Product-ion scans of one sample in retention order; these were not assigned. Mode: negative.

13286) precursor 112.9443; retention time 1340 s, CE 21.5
68.9942; 100%

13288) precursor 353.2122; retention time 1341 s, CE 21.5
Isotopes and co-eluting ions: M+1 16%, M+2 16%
146.1257; 2% / 194.7704; 3% / 353.2120; 100%

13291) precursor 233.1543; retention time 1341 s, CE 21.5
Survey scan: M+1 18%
56.9260; 1% / 70.9032; 2% / 70.9074; 2% / 83.0487; 1% / 97.0643; 1% / 100.9320; 1% / 159.0651; 2% / 176.9413; 1% / 188.9415; 2% / 200.9388; 3% / 201.9397; 1% / 233.1539; 100%

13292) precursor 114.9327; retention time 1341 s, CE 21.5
68.9942; 30% / 71.0122; 2% / 71.0486; 2% / 75.9846; 1% / 97.9296; 9% / 99.9243; 63% / 114.9327; 100%

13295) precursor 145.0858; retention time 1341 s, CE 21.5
70.9487; 7% / 83.0486; 5% / 99.0800; 4% / 99.9242; 4% / 100.9321; 56% / 101.0591; 8% / 101.9324; 5% / 115.9193; 100% / 116.9194; 10% / 116.9272; 5% / 145.0856; 5%

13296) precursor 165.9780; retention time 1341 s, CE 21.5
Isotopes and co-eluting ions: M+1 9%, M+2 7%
98.9773; 2% / 116.9275; 2% / 122.0596; 2% / 165.9779; 100%

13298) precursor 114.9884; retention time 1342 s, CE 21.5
60.0741; 2% / 68.9942; 36% / 69.9976; 3% / 71.0124; 2% / 97.9298; 14% / 99.9243; 100% / 114.9882; 3%

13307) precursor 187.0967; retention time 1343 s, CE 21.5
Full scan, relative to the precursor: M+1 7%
59.0123; 2% / 70.9232; 3% / 70.9274; 2% / 99.9243; 2% / 115.9194; 1% / 125.0958; 48% / 126.0994; 3% / 142.8971; 9% / 143.0702; 1% / 143.8975; 10% / 158.8918; 13% / 159.8926; 14% / 169.0863; 2% / 187.0968; 100%

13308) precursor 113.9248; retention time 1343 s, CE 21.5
59.0486; 3% / 68.9942; 100% / 69.9976; 85% / 97.9297; 11% / 113.9248; 89%

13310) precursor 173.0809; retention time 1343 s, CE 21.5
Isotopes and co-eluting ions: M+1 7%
59.0122; 6% / 69.0661; 25% / 69.0704; 21% / 99.9241; 9% / 100.9319; 3% / 111.0801; 66% / 112.0835; 2% / 115.9191; 8% / 116.9269; 12% / 127.1114; 4% / 129.0544; 3% / 129.0901; 4% / 129.8776; 13% / 173.0809; 100%

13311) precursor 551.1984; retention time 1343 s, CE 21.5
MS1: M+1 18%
68.9942; 10% / 112.9841; 100%

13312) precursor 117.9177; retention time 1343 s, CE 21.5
99.9243; 100% / 100.9243; 15% / 101.9224; 6% / 117.9176; 38%

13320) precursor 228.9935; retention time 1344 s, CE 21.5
59.0450; 11% / 62.0399; 11% / 112.9842; 31% / 182.9875; 74% / 188.0093; 12% / 195.8724; 13% / 196.9149; 100% / 199.8504; 14%

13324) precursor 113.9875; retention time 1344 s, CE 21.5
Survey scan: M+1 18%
57.0330; 3% / 59.0487; 4% / 68.9942; 100% / 69.9975; 75% / 97.9298; 11% / 113.9875; 16%

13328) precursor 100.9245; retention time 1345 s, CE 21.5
99.9243; 35% / 100.9245; 37% / 100.9321; 100% / 100.9657; 1% / 101.0227; 1%

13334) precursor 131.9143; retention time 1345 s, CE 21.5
99.9243; 6% / 100.9320; 7% / 115.9193; 100%

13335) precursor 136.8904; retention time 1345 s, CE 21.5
93.0330; 45% / 109.0278; 6% / 136.8904; 100%

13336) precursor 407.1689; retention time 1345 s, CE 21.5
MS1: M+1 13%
68.9942; 7% / 110.8433; 8% / 112.9841; 100% / 128.0303; 5% / 146.0841; 6% / 233.2664; 6% / 237.7951; 6%

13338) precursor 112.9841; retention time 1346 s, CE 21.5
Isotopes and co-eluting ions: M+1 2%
68.9942; 100% / 112.9841; 10%

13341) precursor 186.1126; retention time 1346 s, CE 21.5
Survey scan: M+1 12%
87.0435; 2% / 125.0958; 62% / 127.8876; 2% / 139.8882; 2% / 141.9037; 3% / 142.0940; 2% / 142.8967; 10% / 158.8918; 17% / 169.0862; 3% / 186.1126; 100%

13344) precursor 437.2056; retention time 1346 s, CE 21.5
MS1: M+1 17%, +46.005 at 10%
68.9941; 8% / 75.0902; 2% / 80.8894; 2% / 86.8676; 2% / 112.9841; 100%

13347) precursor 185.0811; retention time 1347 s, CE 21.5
59.0121; 5% / 71.1021; 16% / 83.0489; 4% / 123.0801; 9% / 125.0960; 19% / 139.8883; 6% / 140.8985; 73% / 141.0908; 67% / 148.1496; 4% / 156.8937; 100% / 185.0811; 54%

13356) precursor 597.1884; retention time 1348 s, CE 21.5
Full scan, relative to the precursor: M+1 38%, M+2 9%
70.9427; 9% / 100.9319; 17% / 112.9841; 15% / 115.9193; 42% / 158.9743; 100%

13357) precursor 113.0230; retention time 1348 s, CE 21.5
68.9942; 100%

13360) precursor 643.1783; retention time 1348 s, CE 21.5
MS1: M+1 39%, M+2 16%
100.9321; 19% / 115.9193; 49% / 158.9743; 100% / 349.1444; 3% / 415.7835; 3% / 473.5681; 2% / 597.9956; 2%

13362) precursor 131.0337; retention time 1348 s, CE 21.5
85.0282; 8% / 85.0644; 38% / 87.0436; 93% / 98.9370; 11% / 99.9244; 41% / 113.9249; 100% / 131.0337; 50%

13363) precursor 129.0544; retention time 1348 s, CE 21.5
50.0176; 21% / 51.9716; 21% / 84.9834; 24% / 85.0279; 100% / 99.9241; 58% / 101.0229; 49% / 101.9198; 19% / 129.0541; 49%

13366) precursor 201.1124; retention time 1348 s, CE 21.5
59.0123; 8% / 69.0364; 5% / 99.9242; 32% / 112.9386; 7% / 139.1115; 20% / 150.0855; 6% / 153.8074; 6% / 156.8936; 70% / 157.0857; 15% / 158.8924; 23% / 159.8927; 26% / 183.1022; 16% / 201.1123; 100%

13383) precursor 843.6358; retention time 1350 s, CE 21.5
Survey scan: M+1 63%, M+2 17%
158.9741; 100% / 486.1028; 79% / 613.9932; 76% / 649.9062; 90% / 784.8911; 81%

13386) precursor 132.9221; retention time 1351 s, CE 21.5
100.9320; 6% / 115.9193; 100% / 116.9194; 4% / 132.9221; 18%

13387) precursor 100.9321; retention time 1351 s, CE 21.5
99.9243; 36% / 100.9021; 1% / 100.9245; 38% / 100.9321; 100% / 100.9665; 1% / 101.0227; 1%

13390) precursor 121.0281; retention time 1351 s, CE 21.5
60.2758; 2% / 67.1271; 2% / 69.2290; 2% / 70.9010; 12% / 74.7607; 2% / 94.0282; 6% / 95.6155; 2% / 121.0281; 100%

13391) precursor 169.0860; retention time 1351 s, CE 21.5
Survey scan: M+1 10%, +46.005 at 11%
60.9501; 3% / 71.0487; 11% / 83.0484; 4% / 96.0706; 3% / 97.0645; 7% / 125.0598; 9% / 125.0958; 100% / 141.0907; 4% / 169.0860; 47%

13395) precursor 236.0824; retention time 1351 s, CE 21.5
91.9297; 18% / 103.9181; 16% / 107.9247; 13% / 145.9294; 12% / 174.0084; 26% / 176.0242; 86% / 178.0399; 100% / 190.9274; 11% / 194.0354; 10% / 203.9405; 22% / 204.9396; 31% / 219.1417; 9% / 219.1597; 8%

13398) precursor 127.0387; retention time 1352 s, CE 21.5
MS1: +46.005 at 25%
83.0486; 100% / 108.9212; 30% / 127.0384; 87%

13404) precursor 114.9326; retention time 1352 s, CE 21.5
59.0122; 2% / 68.9942; 26% / 71.0122; 3% / 71.0486; 4% / 97.9300; 12% / 99.9243; 61% / 114.9326; 100%

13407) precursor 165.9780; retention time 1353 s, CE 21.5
83.8945; 2% / 122.0598; 3% / 123.0436; 2% / 165.9779; 100%

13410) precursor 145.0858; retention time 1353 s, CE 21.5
70.9406; 5% / 70.9449; 3% / 83.0487; 9% / 99.0799; 5% / 99.9242; 5% / 100.9321; 50% / 101.0594; 10% / 101.9324; 6% / 115.9193; 100% / 116.9192; 12% / 116.9272; 5% / 145.0858; 7%

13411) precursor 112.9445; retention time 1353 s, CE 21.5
68.9942; 100%

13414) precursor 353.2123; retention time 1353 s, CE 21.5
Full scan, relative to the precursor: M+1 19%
59.9874; 3% / 70.9065; 14% / 89.0684; 3% / 93.9771; 3% / 182.1689; 3% / 196.8026; 3% / 353.2121; 100%

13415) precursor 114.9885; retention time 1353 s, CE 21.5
68.9942; 39% / 71.0489; 3% / 97.9296; 12% / 99.9243; 100%

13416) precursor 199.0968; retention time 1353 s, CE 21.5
96.9245; 18% / 110.9416; 12% / 111.0797; 11% / 155.0703; 15% / 155.1068; 61% / 155.8921; 17% / 156.8931; 54% / 166.8901; 20% / 194.9820; 11% / 199.0965; 100%

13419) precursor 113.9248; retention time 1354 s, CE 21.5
59.0487; 5% / 60.0598; 2% / 68.9942; 99% / 69.9976; 93% / 73.0382; 2% / 97.9300; 11% / 113.9248; 100%

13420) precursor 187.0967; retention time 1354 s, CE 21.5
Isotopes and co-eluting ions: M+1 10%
59.0120; 2% / 97.0646; 1% / 115.9196; 1% / 125.0593; 2% / 125.0958; 57% / 126.0990; 3% / 142.8969; 6% / 143.0704; 2% / 143.1059; 1% / 143.8976; 8% / 158.8917; 7% / 159.8925; 10% / 169.0861; 2% / 187.0968; 100%

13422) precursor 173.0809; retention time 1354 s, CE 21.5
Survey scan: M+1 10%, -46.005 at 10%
59.0121; 5% / 69.0655; 14% / 69.0697; 34% / 99.9243; 6% / 100.9323; 3% / 111.0801; 57% / 112.0838; 4% / 115.9193; 7% / 116.9271; 10% / 127.1113; 3% / 129.0545; 4% / 129.0906; 5% / 129.8776; 6% / 173.0809; 100%

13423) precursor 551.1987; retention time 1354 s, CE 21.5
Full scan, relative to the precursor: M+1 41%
68.9942; 13% / 112.9842; 100% / 286.9879; 2%

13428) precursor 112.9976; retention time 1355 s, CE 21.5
68.9942; 100%

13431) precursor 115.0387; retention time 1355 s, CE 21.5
68.9942; 40% / 70.0957; 3% / 71.0321; 11% / 71.0487; 4% / 97.9298; 16% / 99.9243; 100%

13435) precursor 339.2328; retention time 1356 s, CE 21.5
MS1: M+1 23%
163.1115; 4% / 339.2327; 100%

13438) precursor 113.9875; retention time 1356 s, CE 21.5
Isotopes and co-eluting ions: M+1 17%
59.0486; 3% / 68.9942; 100% / 69.9976; 90% / 71.0123; 2% / 97.9299; 14% / 113.9875; 17%

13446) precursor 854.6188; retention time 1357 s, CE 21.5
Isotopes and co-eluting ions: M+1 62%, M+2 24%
100.9321; 15% / 115.9192; 39% / 116.9272; 2% / 158.9743; 100% / 219.1266; 3%

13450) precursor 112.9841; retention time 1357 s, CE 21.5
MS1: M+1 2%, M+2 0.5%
68.9942; 100% / 112.9841; 10%

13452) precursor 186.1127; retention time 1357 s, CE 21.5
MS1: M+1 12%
71.0641; 7% / 125.0958; 63% / 141.9037; 2% / 142.0941; 3% / 142.8969; 7% / 158.8918; 11% / 169.0861; 2% / 186.1126; 100%

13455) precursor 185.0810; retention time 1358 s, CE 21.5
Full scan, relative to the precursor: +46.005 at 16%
92.9786; 5% / 123.0802; 15% / 125.0957; 23% / 140.8984; 44% / 141.0543; 10% / 141.0909; 100% / 156.8938; 65% / 185.0812; 61%

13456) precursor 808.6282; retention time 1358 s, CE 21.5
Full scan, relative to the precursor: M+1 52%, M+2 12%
68.9941; 13% / 112.9841; 100%

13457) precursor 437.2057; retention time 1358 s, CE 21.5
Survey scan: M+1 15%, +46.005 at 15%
68.9942; 10% / 78.9687; 3% / 112.9842; 100% / 209.9354; 4% / 298.7374; 3%

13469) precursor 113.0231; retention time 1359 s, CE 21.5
68.9942; 100%

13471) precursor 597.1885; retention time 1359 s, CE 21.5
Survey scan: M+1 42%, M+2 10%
52.9716; 3% / 100.9321; 20% / 112.9840; 12% / 115.9193; 40% / 158.9742; 100% / 400.2148; 3% / 457.1859; 3%

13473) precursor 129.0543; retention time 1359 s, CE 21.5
56.9689; 16% / 59.0118; 16% / 68.0606; 20% / 73.9423; 20% / 85.0281; 100% / 99.9241; 71% / 101.0227; 42% / 108.0993; 18% / 129.0543; 25%

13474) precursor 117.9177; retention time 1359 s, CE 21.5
99.9243; 100% / 100.9245; 14% / 101.9222; 4% / 117.9177; 36%

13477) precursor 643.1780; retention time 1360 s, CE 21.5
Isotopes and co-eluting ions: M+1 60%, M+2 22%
59.2615; 3% / 70.1938; 32% / 70.3430; 3% / 80.3604; 3% / 100.9321; 17% / 115.9193; 51% / 158.9743; 100%

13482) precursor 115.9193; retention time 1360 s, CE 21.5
99.9242; 12% / 115.9193; 100%

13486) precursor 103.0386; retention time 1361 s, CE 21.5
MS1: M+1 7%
57.0331; 100% / 59.0486; 30% / 89.9247; 8% / 100.9244; 24% / 103.0387; 44%

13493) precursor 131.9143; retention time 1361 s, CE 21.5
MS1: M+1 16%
99.9242; 8% / 100.9326; 7% / 115.9193; 100%

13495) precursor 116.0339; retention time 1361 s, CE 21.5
73.0278; 6% / 99.9243; 100%

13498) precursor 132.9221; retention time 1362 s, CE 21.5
100.9321; 6% / 115.9193; 100% / 116.9195; 6% / 132.9221; 18%

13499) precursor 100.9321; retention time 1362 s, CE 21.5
99.9243; 34% / 100.9245; 36% / 100.9321; 100% / 101.0230; 1%

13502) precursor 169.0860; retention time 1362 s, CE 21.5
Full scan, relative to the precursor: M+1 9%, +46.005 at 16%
51.9405; 3% / 60.9222; 3% / 71.0486; 9% / 74.0165; 3% / 83.0490; 4% / 85.9701; 3% / 91.0041; 3% / 97.0645; 5% / 123.0799; 5% / 125.0594; 7% / 125.0958; 100% / 141.0908; 3% / 169.0860; 44%

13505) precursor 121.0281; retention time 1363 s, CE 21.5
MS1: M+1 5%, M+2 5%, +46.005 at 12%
94.0283; 7% / 116.1218; 2% / 121.0281; 100%

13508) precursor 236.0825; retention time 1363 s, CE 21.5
91.9299; 23% / 103.9186; 21% / 106.9427; 10% / 107.9252; 8% / 145.9298; 8% / 174.0086; 23% / 176.0241; 73% / 178.0400; 100% / 190.9281; 12% / 203.9401; 29% / 204.9395; 29% / 236.0830; 31%

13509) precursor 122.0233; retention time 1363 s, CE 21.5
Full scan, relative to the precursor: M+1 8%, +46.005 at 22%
62.8991; 4% / 94.0283; 24% / 122.0235; 100%

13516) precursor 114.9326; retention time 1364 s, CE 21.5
68.9942; 29% / 71.0121; 2% / 97.9299; 10% / 98.0233; 1% / 99.9243; 61% / 114.9326; 100%

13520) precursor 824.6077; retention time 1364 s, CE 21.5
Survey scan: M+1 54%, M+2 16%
100.9320; 17% / 115.9192; 44% / 158.9743; 100% / 277.2188; 2%

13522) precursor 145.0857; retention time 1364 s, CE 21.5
83.0485; 6% / 99.0800; 3% / 99.9244; 6% / 100.9321; 51% / 101.0594; 7% / 101.9324; 5% / 115.9193; 100% / 116.9195; 11% / 116.9274; 3% / 145.0856; 5%

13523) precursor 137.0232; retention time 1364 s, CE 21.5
75.0634; 10% / 88.9800; 9% / 93.0331; 90% / 108.0193; 12% / 137.0231; 100%

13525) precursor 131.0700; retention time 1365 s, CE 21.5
59.0120; 7% / 85.0641; 27% / 87.0436; 58% / 99.9241; 32% / 111.8454; 7% / 113.0233; 7% / 113.9248; 100% / 131.0699; 37%

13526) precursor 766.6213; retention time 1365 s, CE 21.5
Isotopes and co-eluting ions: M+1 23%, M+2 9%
68.9942; 9% / 70.9483; 13% / 112.9841; 68% / 125.0958; 100% / 126.0990; 22% / 187.0966; 7% / 255.2317; 15% / 283.2646; 12% / 284.2678; 8% / 499.3637; 16% / 500.3667; 20% / 527.3943; 10% / 528.3989; 22% / 766.6263; 19%

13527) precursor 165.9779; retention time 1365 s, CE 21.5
64.9226; 2% / 72.0080; 2% / 98.0585; 2% / 110.0427; 2% / 165.9779; 100%

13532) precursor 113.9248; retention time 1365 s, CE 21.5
57.0330; 3% / 59.0486; 2% / 68.9942; 93% / 69.9975; 77% / 70.0284; 2% / 97.9298; 13% / 113.9248; 100%

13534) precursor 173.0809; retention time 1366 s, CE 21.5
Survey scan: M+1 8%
59.0122; 7% / 70.9743; 2% / 99.9242; 9% / 100.9321; 3% / 111.0801; 62% / 115.9192; 8% / 116.9272; 12% / 127.1114; 3% / 129.0541; 4% / 129.0906; 6% / 129.8776; 15% / 145.9634; 2% / 156.8941; 2% / 173.0808; 100%

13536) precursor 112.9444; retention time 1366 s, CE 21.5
68.9942; 100%

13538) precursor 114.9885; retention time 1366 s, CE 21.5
68.9942; 27% / 69.0683; 43% / 97.9297; 13% / 99.9242; 100% / 114.9882; 4%

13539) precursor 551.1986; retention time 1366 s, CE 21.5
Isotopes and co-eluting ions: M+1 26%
68.9941; 10% / 112.9841; 100% / 126.9009; 2% / 207.8432; 2% / 337.3575; 3% / 449.7381; 2% / 453.4243; 2%

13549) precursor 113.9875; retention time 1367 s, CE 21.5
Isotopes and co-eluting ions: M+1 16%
59.0487; 3% / 68.9942; 100% / 69.9976; 86% / 97.9297; 18% / 113.9874; 19%

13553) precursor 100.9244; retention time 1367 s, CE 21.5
57.0331; 1% / 100.9245; 100%

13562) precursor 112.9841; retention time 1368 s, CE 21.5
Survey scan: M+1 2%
68.9942; 100% / 112.9841; 10%

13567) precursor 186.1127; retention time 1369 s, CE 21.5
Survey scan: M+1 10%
63.8829; 2% / 71.0602; 6% / 71.0645; 6% / 120.9289; 2% / 125.0958; 66% / 127.8880; 3% / 139.8880; 4% / 141.9035; 2% / 142.0943; 4% / 142.8970; 10% / 158.8920; 15% / 169.0855; 4% / 186.1125; 100%

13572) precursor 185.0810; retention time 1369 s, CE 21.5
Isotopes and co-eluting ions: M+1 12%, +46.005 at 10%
71.0469; 13% / 71.0510; 16% / 97.0645; 9% / 123.0795; 11% / 125.0960; 40% / 140.8659; 6% / 140.8987; 80% / 141.0543; 10% / 141.0908; 95% / 156.8937; 100% / 181.9001; 6% / 185.0810; 76%

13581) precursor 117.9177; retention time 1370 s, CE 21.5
70.0197; 3% / 70.0239; 11% / 99.9243; 100% / 100.9245; 15% / 101.9228; 4% / 117.9178; 38%

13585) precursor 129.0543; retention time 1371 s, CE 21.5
85.0279; 100% / 99.9244; 54% / 101.0231; 36% / 129.0547; 55%

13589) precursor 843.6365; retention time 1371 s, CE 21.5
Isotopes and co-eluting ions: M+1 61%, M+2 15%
60.9975; 30% / 100.9320; 35% / 113.0115; 26% / 115.9192; 54% / 158.9741; 100% / 159.9745; 35% / 278.9205; 28% / 462.8088; 29% / 552.5156; 28% / 711.6541; 32% / 793.5018; 42% / 809.6582; 32%

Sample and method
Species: Solanum lycopersicum
Mass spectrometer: Thermo Q Exactive Plus Orbitrap
Extract: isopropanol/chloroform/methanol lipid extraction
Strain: Moneymaker
Material: roots
Treatment: hypoxia (48 h waterlogging)
Method: C30 reversed phase, negative mode
Sample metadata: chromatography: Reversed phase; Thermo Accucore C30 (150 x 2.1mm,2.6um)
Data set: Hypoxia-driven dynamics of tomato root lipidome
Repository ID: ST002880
